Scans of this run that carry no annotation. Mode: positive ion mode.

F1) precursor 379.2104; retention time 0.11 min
strong (>30%): 214.9526
medium (5-30%): 149.0225 154.9344 172.9421 232.9629 256.9651 257.0041 258.9467 258.9602 274.9731 275.0088 276.9550 276.9857 293.0273 319.0029
weak (<5%): 98.9757 196.9479 258.9724 318.9393

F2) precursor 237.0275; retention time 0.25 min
strong (>30%): 98.9697 158.9876
medium (5-30%): 116.9610 116.9791 159.0225 176.9966 177.0336 195.0252 219.0423
weak (<5%): 219.0039

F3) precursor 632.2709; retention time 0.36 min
strong (>30%): 615.2108
medium (5-30%): 273.1080 299.0859 299.1216 300.1234 315.1156 425.1094 614.2065
weak (<5%): 446.1797 572.1940

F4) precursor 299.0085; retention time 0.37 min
strong (>30%): 135.0028 299.0089
medium (5-30%): 217.0060 217.0826 258.0848
weak (<5%): 104.9928

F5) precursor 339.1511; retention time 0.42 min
strong (>30%): 278.9572 322.1175
medium (5-30%): 59.0634 69.0711 98.9759 104.9975 158.9971 175.0324 177.0112 219.0218 219.0509 226.1068 249.1425 252.1142 256.9744 257.0868 257.1143 267.1338 279.0305 279.1194 295.1284 322.1926
weak (<5%): 237.1000 257.0619 279.0682 293.1246 293.2109 311.1410

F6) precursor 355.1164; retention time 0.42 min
strong (>30%): 355.1168
medium (5-30%): 273.0494 273.0899 273.1616 338.0869 338.1047
weak (<5%): 128.9529 191.0130 235.0732 273.1217 273.1393 295.1020

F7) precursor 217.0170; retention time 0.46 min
strong (>30%): 217.0174
medium (5-30%): 98.9749 135.0035 157.1034 173.0807 180.9805
weak (<5%): 71.9548 156.0967

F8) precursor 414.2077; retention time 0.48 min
strong (>30%): 414.2062
medium (5-30%): 57.0354 95.0067 141.0892 155.1045 229.1432
weak (<5%): 67.0576 71.0514 75.0425 81.0681 85.0649 87.0443 99.0789 101.0594 113.0630 129.0502 131.0688 149.0159 151.0337 156.1099 157.1193 169.0430 173.1349 181.0432 225.0731 247.1425 249.1026 267.1163

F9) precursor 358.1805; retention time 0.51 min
strong (>30%): 341.0951 341.1552 358.1808
medium (5-30%): 57.0357 81.0681 99.0801 123.0020 169.0412 173.1161 179.0625 191.1031 193.0814 196.9147 228.1252 247.0544 256.9639 274.9742 298.1286 317.1168 323.1744 323.2123
weak (<5%): 69.0711 89.0601 137.0134 151.0364 229.0425 243.0788 341.1851

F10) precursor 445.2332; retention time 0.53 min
strong (>30%): 59.0634 445.2365
medium (5-30%): 275.1115 280.9713 385.1011 385.1576
weak (<5%): 297.1313 341.0124 365.1738 385.1188

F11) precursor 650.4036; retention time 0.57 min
strong (>30%): 219.1736 415.2086 650.4004
medium (5-30%): 119.0854 135.0826 432.2352
weak (<5%): 203.1371 236.1633 281.1373 437.2013

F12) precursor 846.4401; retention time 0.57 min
strong (>30%): 415.2103 432.2372
medium (5-30%): 119.0857 281.1379 846.4406
weak (<5%): 135.0799

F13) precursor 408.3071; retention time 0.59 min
strong (>30%): 149.0224 337.2473 355.2599 373.2719 391.2840
medium (5-30%): 119.0878 145.0988 167.0284 213.1622 221.1503 241.1974 309.2583 331.0497 353.2868
weak (<5%): 147.1131 201.1634 267.2055

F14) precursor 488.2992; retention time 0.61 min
strong (>30%): 488.2978
medium (5-30%): 74.0976 119.0828 119.0918 386.0916 415.2059
weak (<5%): 91.0575

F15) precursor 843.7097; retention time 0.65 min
strong (>30%): 412.3355 415.2115 416.2050 416.2192 429.2438 429.2870 432.2401 433.2398 437.1932
medium (5-30%): 119.0872 281.1338 281.1458 411.3188 412.2201 421.2125 428.2308 428.2688 429.3131 429.3384 433.1573 433.2581 434.2309 438.1858 453.1435 453.1649 453.1825 783.2542 826.3805

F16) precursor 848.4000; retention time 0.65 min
strong (>30%): 415.2108 416.2150 417.2177 432.2372 433.2411
medium (5-30%): 119.0860 120.0892 281.1378 282.1408 434.2437
weak (<5%): 135.0807

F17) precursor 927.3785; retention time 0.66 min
strong (>30%): 513.1790
medium (5-30%): 453.1581 867.3551 927.3730
weak (<5%): 416.2200

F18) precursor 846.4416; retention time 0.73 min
strong (>30%): 415.2103 432.2371
medium (5-30%): 119.0858 281.1382 846.4393
weak (<5%): 135.0804

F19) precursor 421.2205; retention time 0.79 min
strong (>30%): 421.2191
medium (5-30%): 153.0726 287.1470
weak (<5%): 135.1153 171.0816 191.1781 195.1212 198.9601 214.9560 240.9879 256.9617 256.9990 275.0114

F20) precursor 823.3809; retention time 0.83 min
strong (>30%): 437.1921
medium (5-30%): 409.1734 823.3768

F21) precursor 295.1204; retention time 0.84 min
strong (>30%): 133.0650 277.2187 295.1225
medium (5-30%): 91.0547 105.0730 121.1044 151.0737 204.1112
weak (<5%): 123.0795 126.0597 158.0531 199.0378 249.2268 277.1056

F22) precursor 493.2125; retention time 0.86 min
strong (>30%): 331.1295 395.1032 451.1648 493.2144
medium (5-30%): 377.0903 387.1906 433.1495 433.1697 451.1956
weak (<5%): 165.0321 175.0159 231.0781 321.0391 364.1865

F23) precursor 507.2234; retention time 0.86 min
strong (>30%): 451.1552
medium (5-30%): 135.0777 195.0390 331.1361 339.2429 369.1727 377.1018 394.0948 395.1018

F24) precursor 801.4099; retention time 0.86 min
strong (>30%): 369.1803 415.2128 416.2137 433.2417
medium (5-30%): 119.0862 281.1452 282.1431 313.1195 370.1855 386.2180 386.2328 387.2124 387.2387 415.1880 432.2379 433.2619 437.2020 741.4242 801.4124
weak (<5%): 120.0924 219.0986 314.1164 679.2485

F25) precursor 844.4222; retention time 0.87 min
strong (>30%): 413.1943 415.2104
medium (5-30%): 119.0857 279.1222 281.1380 430.2217 432.2360 844.4268
weak (<5%): 133.0645 135.0809 263.1290

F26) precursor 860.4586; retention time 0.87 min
strong (>30%): 415.2124 429.2268 446.2520
medium (5-30%): 119.0867 133.1022 432.2339 860.4464
weak (<5%): 281.1375 295.1526

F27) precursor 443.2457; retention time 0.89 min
strong (>30%): 59.0618 119.0870 147.1164 443.2428
medium (5-30%): 59.0686 105.0790 130.9321 256.9694 263.1279 278.9811 398.1974
weak (<5%): 115.0539 135.0795

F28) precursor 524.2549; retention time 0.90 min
strong (>30%): 451.1635
medium (5-30%): 331.1313 377.0925 387.1927 395.1007 433.1525 507.2289 524.2522

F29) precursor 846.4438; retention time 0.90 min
strong (>30%): 415.2115
medium (5-30%): 119.0853 281.1382 432.2379 846.4406

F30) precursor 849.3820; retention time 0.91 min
strong (>30%): 435.1775 437.1943 849.3851
medium (5-30%): 415.2169 416.2153 417.2181

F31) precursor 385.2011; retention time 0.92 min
strong (>30%): 133.0649 251.1304
medium (5-30%): 367.2000
weak (<5%): 105.0706

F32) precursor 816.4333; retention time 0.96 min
strong (>30%): 251.1276 415.2110 432.2378
medium (5-30%): 119.0855 133.0651 135.0798 281.1430 385.2002 402.2249 438.1867 439.2454 457.2603 474.2826 816.4304
weak (<5%): 261.1112 401.1927 402.2028 437.1899 457.2452

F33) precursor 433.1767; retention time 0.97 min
strong (>30%): 119.0861 415.2134 416.2138
medium (5-30%): 108.0898 120.0885 133.0640 134.0679 135.0789 136.0835 281.1350 281.1509 282.1425 416.2500
weak (<5%): 69.0342 107.0859 148.0654

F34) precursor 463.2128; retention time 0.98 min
strong (>30%): 463.2156
medium (5-30%): 59.0622 225.0468 342.0102 402.9888 446.1358

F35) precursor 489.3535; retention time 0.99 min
strong (>30%): 489.3596
medium (5-30%): 454.2266 471.3560
weak (<5%): 119.0908 120.0893 134.0990 136.0896 214.0914 369.1877 412.1905 429.2460 454.3396 471.2732

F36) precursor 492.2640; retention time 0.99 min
strong (>30%): 88.1132 363.1757 492.2582
medium (5-30%): 59.0598 184.0754 307.1064 363.1598 419.2408 475.3031 475.3385
weak (<5%): 475.2046 475.2354

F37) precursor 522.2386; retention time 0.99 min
strong (>30%): 393.0865 449.1489
medium (5-30%): 260.9934 337.0236 505.2135 522.2338

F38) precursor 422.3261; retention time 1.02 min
strong (>30%): 349.0968 405.1604 422.3260
medium (5-30%): 175.0151 293.0332
weak (<5%): 341.2780 405.2835

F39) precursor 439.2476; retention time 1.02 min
strong (>30%): 119.0844 214.9510 261.1142 421.3427
medium (5-30%): 88.1178 95.0514 111.0512 133.0621 133.0743 201.1240 239.1390 256.9671 263.1202 305.1712 316.9058 317.2338

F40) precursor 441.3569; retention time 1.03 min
strong (>30%): 119.0879 172.9390 214.9517 260.9670 276.9497 290.1389 290.1612 377.3328 387.3268 405.3304 441.3529
medium (5-30%): 88.1091 102.1249 172.9482 234.9443 263.2347

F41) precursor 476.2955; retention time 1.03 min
strong (>30%): 120.0900 133.0664 185.0951 231.1026 291.1581 441.2369 459.2744
medium (5-30%): 111.0463 119.0844 119.0921 133.0963 135.0738 142.0777 157.0997 162.1350 163.1380 261.1106 262.1203 263.1150 335.2599 335.2858 459.2143
weak (<5%): 119.1028 264.1354 283.1458

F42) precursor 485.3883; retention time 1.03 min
strong (>30%): 88.1130 404.3645 414.3461 432.3519 450.3645 468.3771
medium (5-30%): 89.1157 175.1538 204.1425 205.1379 281.2484 379.2227 386.3503 389.3456 390.3399 390.3535 396.3356 413.3428 422.3690 431.3438 449.3692
weak (<5%): 277.2151 285.1740 299.1867 306.2586 368.3319 380.9713 403.3624

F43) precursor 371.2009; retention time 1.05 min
strong (>30%): 185.1296 231.0863 315.1307 371.2017
medium (5-30%): 59.0634 143.0841 145.1003 157.1026 159.1153 175.0084 175.0184 203.1469 259.0625 262.0891 280.1007 298.1236 298.1407 311.1812 315.1749
weak (<5%): 237.1182

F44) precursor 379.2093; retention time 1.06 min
strong (>30%): 214.9518 232.9611
medium (5-30%): 98.9747 154.9318 172.9431 196.9421 230.9853 256.9696 256.9995 258.9625 275.0168 276.9852 379.2064
weak (<5%): 319.1246

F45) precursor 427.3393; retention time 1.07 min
strong (>30%): 133.0678 341.0463 427.3347
medium (5-30%): 59.0613 59.0672 88.1161 89.1132 149.0210 175.0104 293.1496 367.2122 391.2265 395.1831

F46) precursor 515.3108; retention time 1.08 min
strong (>30%): 515.3117
medium (5-30%): 59.0629 416.2164
weak (<5%): 83.0906 100.1133 101.1179 119.0331 119.0812 217.0142 224.1449 434.3846 473.1721 497.3014 498.2587

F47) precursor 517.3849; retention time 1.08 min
strong (>30%): 337.2106 500.2686 517.3832
medium (5-30%): 102.1231 103.0938 171.1180 414.2005 416.2179 457.1753 457.2492 458.2173 475.2733 499.3713
weak (<5%): 195.0719 267.2182 403.2881

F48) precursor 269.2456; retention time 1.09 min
strong (>30%): 269.2447
medium (5-30%): 55.0570 67.0586 81.0715 98.9846 149.0199 157.0964 233.2318 251.2015 252.1542
weak (<5%): 79.0555 97.0634 100.9872

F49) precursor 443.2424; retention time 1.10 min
strong (>30%): 119.0857 263.1271 264.1316 398.2046 398.2274 443.2436
medium (5-30%): 130.9339 147.1133 172.9488 260.9326 278.9305 278.9672 301.1389 338.8910

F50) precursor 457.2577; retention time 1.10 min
strong (>30%): 161.1354 337.2065 355.2188 457.2637
medium (5-30%): 59.0617 133.1011 161.1282 235.1983 397.2280
weak (<5%): 119.0837

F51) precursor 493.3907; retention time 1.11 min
strong (>30%): 475.3692 476.2979 493.3898
medium (5-30%): 59.0629 184.0728 195.0387 261.0009 306.1558 308.1086 309.2405 323.2731 333.2340 337.2040 359.2880 364.1639 364.1795 420.2360 433.1619 439.3668 449.1602 451.2819 457.3659
weak (<5%): 97.0738 107.0858 261.1583 323.2963 363.1774 451.1739

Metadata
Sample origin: Homo sapiens
Clinical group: metabolic syndrome
Time: visit 3
Material: plasma
Project: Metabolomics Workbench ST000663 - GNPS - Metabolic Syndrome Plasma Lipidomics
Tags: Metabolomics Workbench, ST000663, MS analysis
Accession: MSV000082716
